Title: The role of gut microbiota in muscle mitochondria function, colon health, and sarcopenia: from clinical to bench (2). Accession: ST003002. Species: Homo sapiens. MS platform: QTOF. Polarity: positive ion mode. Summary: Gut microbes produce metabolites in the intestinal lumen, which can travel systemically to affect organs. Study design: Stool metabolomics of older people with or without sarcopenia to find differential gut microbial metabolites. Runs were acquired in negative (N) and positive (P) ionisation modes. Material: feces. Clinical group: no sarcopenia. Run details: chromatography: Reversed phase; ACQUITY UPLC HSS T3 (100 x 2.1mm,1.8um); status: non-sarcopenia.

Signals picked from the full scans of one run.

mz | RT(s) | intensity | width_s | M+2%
399.3 | 678 | 2.6e2 | 4 | -
447.3 | 679 | 1.1e3 | 8 | -
469.3 | 679 | 6.7e2 | 7 | -
441.3 | 679 | 3.4e2 | 13 | -
429.3 | 680 | 4.1e2 | 7 | -
330.3 | 681 | 8.8e2 | 4 | -
281.2 | 681 | 6.9e2 | 5 | -
227.1 | 684 | 1.4e3 | 19 | -
185.1 | 685 | 8.6e2 | 18 | -
328.3 | 687 | 8.3e2 | 4 | -
481.4 | 690 | 3.4e2 | 2 | -
658.5 | 692 | 2.8e2 | 5 | -
165.1 | 692 | 1.6e3 | 3 | -
439.3 | 692 | 6.6e2 | 8 | -
425.3 | 693 | 8.3e2 | 6 | -
600.4 | 694 | 4.2e2 | 12 | -
228.2 | 694 | 3.4e2 | 2 | -
529.9 | 694 | 3.0e2 | 14 | -
417.3 | 695 | 1.4e3 | 8 | -
418.3 | 695 | 1.0e3 | 6 | -
399.3 | 695 | 6.1e2 | 6 | -
400.3 | 695 | 4.0e2 | 3 | -
159.0 | 695 | 3.2e2 | 28 | -
415.3 | 696 | 2.1e3 | 7 | -
440.3 | 696 | 3.3e2 | 4 | -
664.5 | 696 | 2.7e2 | 2 | -
108.0 | 696 | 2.9e2 | 5 | -
227.1 | 698 | 1.4e3 | 6 | -
185.1 | 698 | 1.0e3 | 6 | -
87.0 | 698 | 4.6e2 | 5 | -
457.3 | 699 | 4.0e2 | 13 | -
395.3 | 700 | 4.1e2 | 3 | -
445.4 | 702 | 1.9e3 | 6 | -
612.2 | 702 | 6.0e2 | 16 | -
663.5 | 702 | 5.1e2 | 42 | -
486.4 | 702 | 4.1e2 | 3 | -
159.0 | 703 | 3.5e2 | 5 | -
487.4 | 703 | 3.3e2 | 20 | -
664.5 | 704 | 2.8e2 | 4 | -
469.3 | 705 | 1.7e3 | 5 | -
429.3 | 705 | 1.4e3 | 5 | -
611.2 | 705 | 7.7e2 | 41 | -
413.3 | 707 | 3.7e2 | 3 | -
483.3 | 709 | 5.0e2 | 4 | -
443.3 | 710 | 6.3e2 | 10 | -
453.3 | 710 | 2.7e2 | 8 | -
431.4 | 711 | 3.6e2 | 14 | -
490.4 | 711 | 2.9e2 | 5 | -
481.4 | 712 | 4.0e2 | 6 | -
600.4 | 713 | 1.2e3 | 4 | -
599.4 | 713 | 6.6e2 | 4 | -
540.4 | 715 | 3.0e2 | 7 | -
87.0 | 715 | 3.2e2 | 9 | -
445.4 | 715 | 3.0e2 | 3 | -
430.3 | 717 | 2.9e2 | 3 | -
610.2 | 719 | 1.2e3 | 41 | -
529.9 | 722 | 1.2e3 | 4 | -
570.9 | 722 | 8.4e2 | 4 | -
185.1 | 723 | 2.0e3 | 11 | -
600.4 | 723 | 3.2e2 | 3 | -
584.4 | 723 | 2.1e3 | 3 | -
130.2 | 723 | 5.9e2 | 4 | -
413.3 | 724 | 3.1e2 | 6 | -
108.0 | 724 | 1.6e3 | 3 | -
469.3 | 724 | 1.5e3 | 11 | -
80.9 | 724 | 1.1e3 | 2 | -
487.4 | 724 | 3.7e2 | 4 | -
457.4 | 724 | 3.4e2 | 9 | -
531.4 | 724 | 2.2e2 | 3 | -
471.3 | 725 | 4.1e2 | 3 | -
245.0 | 725 | 6.4e2 | 2 | -
159.0 | 726 | 3.5e2 | 17 | -
485.3 | 727 | 3.9e2 | 3 | -
470.3 | 727 | 5.4e2 | 9 | -
247.0 | 728 | 1.4e3 | 2 | -
454.3 | 728 | 9.3e2 | 2 | -
503.0 | 728 | 6.4e2 | 3 | -
279.0 | 728 | 6.1e2 | 2 | -
83.0 | 728 | 1.1e3 | 2 | -
481.0 | 728 | 8.0e2 | 2 | -
457.3 | 728 | 6.9e2 | 4 | -
436.9 | 728 | 5.4e2 | 2 | -
141.0 | 728 | 4.7e2 | 10 | -
282.0 | 729 | 9.0e2 | 2 | -
579.0 | 729 | 7.0e2 | 10 | -
399.0 | 729 | 1.8e3 | 3 | -
557.0 | 729 | 1.2e3 | 3 | -
354.9 | 729 | 8.2e2 | 11 | -
654.9 | 730 | 1.2e3 | 5 | -
418.9 | 730 | 6.4e2 | 4 | -
261.0 | 730 | 1.6e3 | 4 | -
730.9 | 730 | 1.2e3 | 3 | -
276.9 | 730 | 1.2e3 | 5 | -
315.0 | 730 | 1.2e3 | 5 | -
434.9 | 730 | 5.6e2 | 4 | -
812.9 | 730 | 3.8e2 | 2 | -
576.9 | 730 | 3.8e2 | 2 | -
514.9 | 730 | 3.7e2 | 5 | -
200.0 | 730 | 3.4e2 | 9 | -
159.0 | 731 | 1.3e3 | 3 | -
